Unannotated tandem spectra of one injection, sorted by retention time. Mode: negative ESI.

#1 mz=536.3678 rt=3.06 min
    255.2329 999
    311.2925 586
    480.3116 583
    281.2441 469
    478.2905 469
    536.3716 469
    282.2630 234
    310.2794 234
    478.3181 234
    479.2959 234
    134.0404 117
    152.9893 117
    242.0792 117
    253.2121 117
    256.2306 117
    256.2418 117
    286.7686 117
    305.2433 117
    307.2523 117
    309.2729 117
    311.3099 117
    312.2999 117

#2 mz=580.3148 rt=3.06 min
    530.3228 999
    281.2512 562
    506.3189 424
    305.2458 371
    303.2287 297
    528.3055 297
    311.2901 223
    224.0610 149
    478.2966 149
    529.3234 149
    536.3651 149
    78.9531 74
    92.9263 74
    242.0792 74
    253.2098 74
    255.2329 74
    271.0591 74
    311.2702 74
    480.2900 74
    493.1266 74
    522.2608 74
    523.2889 74

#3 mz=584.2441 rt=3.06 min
    534.3558 999
    309.2803 978
    524.2826 394
    528.3023 394
    283.2388 295
    327.2291 295
    526.2889 295
    224.0673 197
    281.2393 197
    303.2238 197
    303.2385 197
    305.2532 197
    307.2573 197
    329.2453 197
    506.3031 197
    506.3221 197
    530.3228 197
    532.3374 197
    92.9304 98
    134.0486 98
    214.0481 98
    292.0706 98

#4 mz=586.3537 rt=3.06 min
    534.3526 999
    309.2729 370
    536.3651 370
    92.9277 185
    311.2950 185
    329.2351 185
    532.3147 185
    242.0727 92
    283.2293 92
    307.2449 92
    310.2769 92
    327.2189 92
    331.2677 92
    478.2782 92
    506.3126 92
    518.2162 92
    524.2568 92
    526.2792 92
    526.3179 92
    528.2862 92
    535.3275 92
    535.3502 92

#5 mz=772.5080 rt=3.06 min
    466.2594 999
    534.3656 500
    536.3748 500
    309.2580 250
    311.2901 250
    524.2536 250
    534.3266 250
    586.3674 250
    722.3723 250
    737.3363 250

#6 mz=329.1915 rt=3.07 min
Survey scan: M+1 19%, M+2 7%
    175.0650 999
    43.0002 666
    176.0760 666
    257.9156 666
    41.9962 333
    74.0245 333
    85.0170 333
    87.9755 333
    91.0557 333
    96.0169 333
    119.0342 333
    123.0551 333
    148.0726 333
    164.0571 333
    176.0536 333
    177.0675 333
    257.9292 333
    267.1198 333

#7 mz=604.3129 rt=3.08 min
    552.3101 999
    554.3164 719
    329.2502 360
    327.2238 273
    224.0714 127
    283.2458 127
    171.0998 64
    242.0835 64
    328.2337 64
    504.2908 64
    528.2988 64
    553.2947 64
    553.3145 64
    555.3127 64
    187.0967 32
    231.2051 32
    242.0704 32
    279.2304 32
    285.2665 32
    357.2826 32
    409.9888 32
    530.3160 32

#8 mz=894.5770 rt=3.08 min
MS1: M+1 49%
    894.5765 999
    554.3198 451
    327.2391 199
    552.3068 198
    329.2579 159
    858.5843 159
    329.2375 120
    329.2299 80
    552.2738 80
    858.5472 80
    859.6098 80
    242.0660 40
    553.2781 40
    553.3013 40
    891.7461 40

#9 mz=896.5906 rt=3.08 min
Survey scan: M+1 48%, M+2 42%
    896.5865 999
    860.5988 144
    894.5471 53
    858.5884 24
    861.5967 19
    861.6214 14
    552.2838 10
    552.3135 10
    554.3231 10
    893.7445 10

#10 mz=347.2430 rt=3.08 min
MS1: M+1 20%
    329.2375 999
    201.1052 749
    139.1160 500
    192.0688 500
    211.1326 500
    215.1286 500
    266.1309 500
    72.0098 250
    135.0411 250
    146.0619 250
    150.0472 250
    162.0476 250
    163.9870 250
    164.0787 250
    171.1017 250
    176.0685 250
    217.1386 250
    229.1458 250
    284.9059 250
    293.2050 250
    310.1159 250
    311.1214 250

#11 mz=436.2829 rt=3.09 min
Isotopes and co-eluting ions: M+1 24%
    436.2766 999
    196.0344 446
    140.0140 244
    239.2410 177
    78.9593 158
    375.2311 60
    152.9892 24
    153.0031 24
    347.2376 24
    195.9655 12
    201.1171 12
    217.1427 12
    229.0543 12
    311.1040 12
    329.2248 12
    375.2012 12

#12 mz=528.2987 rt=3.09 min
    253.2119 999
    303.2335 831
    327.2238 603
    478.3025 548
    283.2410 311
    331.2599 204
    528.3021 174
    224.0714 154
    464.3194 100
    524.2855 80
    214.0459 60
    229.2032 60
    242.0747 60
    254.2169 60
    304.2326 60
    479.2925 60
    140.0090 40
    168.0423 40
    177.1610 40
    196.0364 40
    205.2008 40
    259.2465 40

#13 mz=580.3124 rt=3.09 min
    506.3313 999
    528.3085 810
    281.2463 500
    530.3225 465
    303.2261 408
    305.2481 362
    59.0150 66
    224.0630 66
    224.0840 66
    259.2420 66
    435.2471 66
    526.6368 66
    529.3199 66
    242.0747 33
    253.2075 33
    282.2440 33
    303.2579 33
    304.2179 33
    304.2865 33
    306.2505 33
    327.2340 33
    464.3073 33

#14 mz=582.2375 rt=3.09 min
    530.3193 999
    506.3187 946
    524.2759 637
    281.2534 566
    508.3506 481
    283.2576 385
    305.2383 385
    327.2289 385
    282.2558 289
    283.2481 289
    532.3209 289
    532.3663 289
    152.9979 192
    224.0693 192
    281.2251 192
    303.2384 192
    306.2432 192
    307.2620 192
    506.2839 192
    525.2705 192
    528.2859 192
    532.3501 192

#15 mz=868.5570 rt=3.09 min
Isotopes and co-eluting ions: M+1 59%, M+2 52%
    832.5738 999
    524.2726 210
    506.3376 157
    530.3160 157
    532.3209 157
    283.2434 105
    283.2576 105
    305.2432 105
    327.2289 105
    506.2902 105
    508.3157 105
    508.3347 105
    532.3339 105
    582.2200 105
    281.2439 52
    283.2694 52
    307.2596 52
    385.1738 52
    385.1931 52
    528.3053 52
    532.3566 52
    582.2505 52

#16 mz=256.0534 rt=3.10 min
    43.0039 999
    238.1406 999

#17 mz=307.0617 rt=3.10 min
    98.0238 999
    91.0545 809
    229.1439 571
    41.9972 525
    137.0736 310
    115.0517 232
    137.0374 232
    54.0363 155
    117.0330 155
    82.0137 77
    83.0220 77
    129.0353 77
    158.0499 77
    161.0726 77
    189.1011 77
    233.0872 77

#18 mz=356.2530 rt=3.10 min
    87.9717 999
    142.0718 999
    178.0732 999
    200.0706 999
    284.9181 999
    42.9984 500
    72.9406 500
    74.0234 500
    125.9479 500
    130.0829 500
    142.9726 500
    149.0404 500
    149.0524 500
    178.0825 500
    193.9724 500
    240.1201 500
    258.9120 500
    284.0981 500
    295.0512 500
    295.0729 500
    302.9329 500

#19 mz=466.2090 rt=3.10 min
    462.2965 999
    241.2144 230
    196.0444 198
    408.2556 198
    265.2609 159
    195.9756 119
    78.9581 79
    140.0109 79
    140.9769 79
    142.9709 79
    144.9688 79
    463.2910 79
    463.3152 79
    125.9431 40
    139.0482 40
    193.9821 40
    197.9674 40
    263.8530 40
    269.2371 40
    292.1284 40
    377.2484 40
    400.2154 40

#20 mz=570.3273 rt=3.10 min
    295.2564 999
    462.2995 999
    520.2657 599
    520.2241 400
    224.0633 200
    295.2757 200
    463.2910 200
    518.3093 200
    520.3138 200
    521.3495 200

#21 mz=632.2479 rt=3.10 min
    110.8984 999
    462.2995 400
    108.8966 200
    506.3161 200
    520.3298 200

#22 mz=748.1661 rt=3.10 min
    226.8144 999
    92.9277 666
    94.9268 666
    110.8969 333
    152.8782 333
    168.8559 333
    303.2265 333
    506.3287 333
    555.2007 333
    632.3781 333
    668.3630 333
    712.3807 333

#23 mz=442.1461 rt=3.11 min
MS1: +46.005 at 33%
    406.1658 999
    88.0389 333
    102.0543 333
    113.0334 333
    257.0839 333
    268.1177 333
    300.1099 333
    332.1150 333

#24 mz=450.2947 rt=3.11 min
    450.2997 999
    253.2189 974
    196.0385 445
    78.9618 218
    253.2547 174
    171.0045 131
    134.0421 87
    140.0092 87
    152.9964 87
    389.2443 87
    153.0051 44
    203.0790 44
    254.2149 44
    268.1315 44
    318.8900 44
    442.1283 44
    442.2495 44

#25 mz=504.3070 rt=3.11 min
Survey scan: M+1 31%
    279.2331 999
    303.2363 929
    224.0675 123
    504.3072 123
    227.1997 99
    307.2648 99
    500.2794 99
    304.2379 74
    168.0443 49
    214.0502 49
    224.0843 49
    242.0772 49
    259.2422 49
    280.2366 49
    452.2817 49
    78.9556 25
    196.0366 25
    205.1950 25
    228.1983 25
    306.2361 25
    450.2728 25
    450.2937 25

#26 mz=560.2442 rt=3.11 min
    281.2443 999
    506.3192 930
    508.3321 835
    283.2626 217
    303.2387 118
    282.2514 85
    510.3490 68
    224.0654 51
    305.2484 51
    500.2700 51
    507.3125 51
    285.2764 34
    363.3348 34
    500.2574 34
    501.2762 34
    507.3315 34
    509.3337 34
    558.2343 34

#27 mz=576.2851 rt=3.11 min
    508.3385 999
    506.3224 556
    283.2697 398
    301.2112 398
    303.2314 298
    526.2796 298
    281.2395 199
    500.2700 199
    510.3427 199
    224.0717 99
    281.2584 99
    282.2419 99
    305.2583 99
    500.1380 99
    502.0567 99
    506.7272 99
    509.3210 99
    509.3464 99
    560.2513 99
    560.3444 99

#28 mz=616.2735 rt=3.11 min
    94.9255 999
    92.9264 400
    261.1280 400
    298.0032 400
    301.2161 400
    315.9935 400
    506.3161 400
    508.3511 400
    526.2957 400
    94.9775 200
    283.2508 200
    303.2265 200
    316.0060 200
    326.1042 200
    500.2762 200
    502.2928 200
    508.3195 200
    526.2603 200
    534.2393 200
    572.3121 200
    580.1780 200
    580.2389 200

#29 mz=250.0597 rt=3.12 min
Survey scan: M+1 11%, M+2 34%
    82.0454 999

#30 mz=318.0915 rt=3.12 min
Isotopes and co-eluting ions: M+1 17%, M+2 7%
    142.0683 999
    116.0500 589
    74.0246 551
    111.0552 407
    183.0957 250
    240.1113 200
    272.1012 200
    155.0505 150
    156.0670 150
    41.9981 100
    97.0482 100
    156.0898 100
    167.0530 100
    171.0907 100
    171.0963 100
    181.0707 100
    197.0707 100
    197.1121 100
    284.1026 100
    84.0468 50
    94.9268 50
    97.0399 50

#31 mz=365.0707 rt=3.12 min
    74.0294 999
    142.0683 999
    156.0653 999
    183.0862 999
    240.1178 999
    272.0965 999
    74.0197 500
    90.9338 500
    111.0552 500
    134.0470 500
    197.0746 500
    240.1026 500
    328.9344 500

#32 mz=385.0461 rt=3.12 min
    187.0391 999
    79.9551 500
    143.0414 500
    169.9971 500
    186.1140 500

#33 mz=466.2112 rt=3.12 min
    255.2284 999
    241.2164 719
    452.2755 431
    227.1953 287
    256.2351 287
    269.2462 287
    408.2525 287
    452.2545 287
    78.9543 144
    195.9775 144
    197.9692 144
    242.2126 144
    377.2401 144
    452.1201 144

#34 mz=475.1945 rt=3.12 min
    279.2329 999
    179.0212 666
    241.2143 666
    269.2485 666
    281.2512 666
    466.2989 666
    466.3201 666
    134.0470 333
    135.0428 333
    142.9775 333
    152.9963 333
    241.2295 333
    251.2015 333
    255.2150 333
    278.2125 333
    279.2423 333
    282.2559 333
    369.1267 333
    396.1272 333
    408.2411 333
    475.1918 333

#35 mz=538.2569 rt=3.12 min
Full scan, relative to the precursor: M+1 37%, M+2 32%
    480.3054 999
    281.2582 739
    478.2874 401
    283.2601 301
    301.2208 301
    257.2167 201
    480.2808 201
    196.0365 100
    255.2352 100
    282.2488 100
    283.2767 100
    284.2590 100
    301.2306 100
    341.2053 100
    440.2245 100
    479.2897 100

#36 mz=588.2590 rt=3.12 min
    92.9290 999
    281.2417 599
    480.3239 599
    283.2506 400
    481.3037 400
    538.2575 400
    287.9667 200
    437.2665 200
    478.2843 200
    480.2931 200
    496.1892 200
    552.2081 200
    552.2444 200

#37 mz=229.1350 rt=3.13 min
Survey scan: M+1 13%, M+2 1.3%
    91.0531 999
    82.0162 599
    46.9996 400
    41.9972 200
    57.9716 200
    74.0270 200
    83.0194 200
    97.0385 200
    117.0345 200
    141.0118 200

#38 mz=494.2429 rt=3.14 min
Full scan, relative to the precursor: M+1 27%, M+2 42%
    281.2488 999
    436.2827 622
    253.2188 487
    269.2462 145
    478.2874 135
    196.0384 66
    478.3089 65
    224.0737 39
    282.2465 39
    437.2812 39
    494.2443 39
    140.0174 26
    214.0604 26
    254.2125 26
    405.3023 26
    434.9220 26
    479.2959 26

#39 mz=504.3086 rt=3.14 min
    279.2282 999
    436.2886 309
    504.3038 192
    224.0694 123
    227.2017 78
    281.2465 78
    280.2411 59
    307.2647 59
    242.0749 39
    437.2841 39
    494.2412 39
    494.3411 39

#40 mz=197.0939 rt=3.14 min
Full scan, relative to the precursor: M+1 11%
    116.0712 999
    162.8428 999

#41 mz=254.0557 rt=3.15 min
    131.0621 999
    233.1620 999
    41.9972 500
    81.0354 500
    96.9582 500
    110.0343 500
    115.0516 500
    128.0458 500
    199.9491 500

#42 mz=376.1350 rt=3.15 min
    59.0172 999
    74.0233 999
    198.9589 999
    290.1262 999

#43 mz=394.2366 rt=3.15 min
    196.0364 999
    59.0107 500
    144.8756 500
    394.2387 500

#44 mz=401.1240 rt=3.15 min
    113.0363 999
    140.0091 999
    219.0685 999
    355.0259 999
    394.2387 999

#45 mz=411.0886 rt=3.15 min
    409.3319 999
    134.0436 666
    59.0118 333
    74.0088 333
    96.0100 333
    142.9674 333
    145.0905 333
    172.9982 333
    192.0454 333
    195.9793 333
    200.0127 333
    218.0298 333
    319.0478 333
    319.0654 333

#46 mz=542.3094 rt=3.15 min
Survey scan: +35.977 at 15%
    492.3404 999
    267.2324 733
    492.3123 597
    279.2304 299
    301.9893 239
    87.9703 60
    168.0387 60
    193.9722 60
    224.0693 60
    248.9771 60
    251.2014 60
    267.2531 60
    280.2269 60
    354.9703 60
    492.3902 60

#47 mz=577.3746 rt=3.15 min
    267.2255 999
    492.2936 993
    493.3448 500
    497.3195 500
    224.0714 250
    267.2439 250
    279.2140 250
    284.0078 250
    476.2704 250
    493.2855 250
    497.2945 250
    498.3102 250
    542.3563 250

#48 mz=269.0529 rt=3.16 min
    233.0291 999
    94.9322 500
    153.1022 500
    74.0245 250
    76.9692 250
    83.0488 250
    94.9199 250
    94.9829 250
    120.9706 250
    207.0305 250

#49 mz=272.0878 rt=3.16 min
    88.0441 999
    97.0426 666
    125.0395 666
    94.9240 333
    94.9788 333
    138.0441 333
    191.0459 333
    233.0205 333
    272.0871 333

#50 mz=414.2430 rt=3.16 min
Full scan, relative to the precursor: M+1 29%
    134.0469 999
    267.9932 666
    83.0463 333
    92.9249 333
    120.9722 333
    164.0697 333
    268.9902 333
    318.2577 333
    319.2260 333
    319.2486 333
    336.2502 333
    380.2397 333

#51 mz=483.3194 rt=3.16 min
    203.9648 999
    239.2367 999
    437.2692 999
    134.0420 500
    196.0305 500
    240.2353 500
    256.2282 500
    437.2869 500

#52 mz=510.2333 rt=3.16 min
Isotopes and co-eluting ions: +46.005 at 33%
    255.2373 999
    452.2872 640
    134.0420 160
    196.0403 160
    253.2008 160
    283.2363 160
    375.1223 160
    436.2767 160
    437.2839 160

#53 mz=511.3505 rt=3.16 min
    255.2261 999
    283.2316 999
    380.2452 999
    452.2693 999
    96.0058 666
    130.0859 666
    98.0251 333
    253.2097 333
    256.2215 333
    256.2395 333
    283.2481 333
    325.0771 333
    380.2287 333
    438.2865 333
    452.2902 333
    453.2769 333

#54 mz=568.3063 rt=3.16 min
    480.3052 999
    255.2328 612
    482.3028 114
    224.0609 76
    256.2282 76
    481.2942 76
    481.3065 76
    152.9962 38
    193.9722 38
    224.0778 38
    253.2119 38
    253.2254 38
    257.2278 38
    302.9766 38
    335.2924 38
    396.1941 38
    453.3038 38
    478.2657 38
    478.2933 38
    481.3343 38
    533.1967 38
    550.9835 38

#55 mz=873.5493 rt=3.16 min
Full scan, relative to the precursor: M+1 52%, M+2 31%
    873.5494 999
    847.5323 278
    480.3237 51
    554.0121 51
    746.4794 51
    797.6263 51
    847.5856 51
    848.5390 51

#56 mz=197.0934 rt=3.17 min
    116.0743 999

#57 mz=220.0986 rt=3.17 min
    79.9588 999
    46.9967 822
    80.9647 152
    43.0177 76

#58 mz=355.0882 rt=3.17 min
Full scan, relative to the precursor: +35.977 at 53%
    187.0084 999
    43.0002 666
    120.9754 666
    127.0383 666
    142.9709 666
    195.9736 666
    116.0501 333
    125.9494 333
    140.9735 333
    146.0518 333
    153.0398 333
    165.0180 333
    182.0780 333
    198.9452 333
    207.1156 333
    209.0289 333
    233.1065 333
    267.0695 333

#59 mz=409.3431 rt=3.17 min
    409.3407 999
    145.0990 179
    87.9703 119
    140.9802 119
    142.9776 60
    152.9963 60
    187.0065 60

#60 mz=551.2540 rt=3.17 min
    478.2845 999
    253.2166 907
    507.2143 150
    331.2551 90
    140.9735 60
    189.0759 60
    479.3083 60
    551.2578 60
    118.0476 30
    187.0988 30
    224.0611 30
    242.0793 30
    254.2216 30
    277.2174 30
    337.1271 30
    355.2619 30
    389.1971 30
    389.2165 30
    493.3109 30
    508.2243 30

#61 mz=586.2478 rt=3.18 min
    92.9264 999
    579.3760 999
    526.2924 599
    331.2704 400
    553.2191 400
    123.9468 200
    253.2099 200
    278.7542 200
    329.2378 200
    476.1971 200
    478.2784 200
    507.2175 200
    553.2357 200

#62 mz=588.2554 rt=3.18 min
    92.9304 999
    94.9200 999
    94.9282 999
    316.0059 999
    554.2111 999
    152.9859 500
    269.9568 500
    329.2429 500
    333.2862 500
    528.3058 500
    552.1852 500
    552.2083 500
    553.2158 500
    579.3793 500
    579.4132 500
    586.2316 500

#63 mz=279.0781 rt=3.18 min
    132.0841 999
    186.0815 999
    111.0212 666
    224.9622 666
    41.9972 333
    42.9984 333
    43.0039 333
    66.0320 333
    74.0222 333
    79.9551 333
    108.0448 333
    110.0241 333
    144.8706 333
    146.8596 333
    152.0367 333
    224.9454 333
    242.9174 333
    260.9214 333

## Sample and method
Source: Homo sapiens
Mass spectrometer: ABI Sciex 6600 TripleTOF
Sample: material: Cultured cells; strain: PLC/PRF/5 (PLC) hepatocellular carcinoma cell line; genotype: circLARP2 knockout; chromatography: HILIC; ACQUITY UPLC BEH Amide (100 x 2.1mm,1.7um)
Study: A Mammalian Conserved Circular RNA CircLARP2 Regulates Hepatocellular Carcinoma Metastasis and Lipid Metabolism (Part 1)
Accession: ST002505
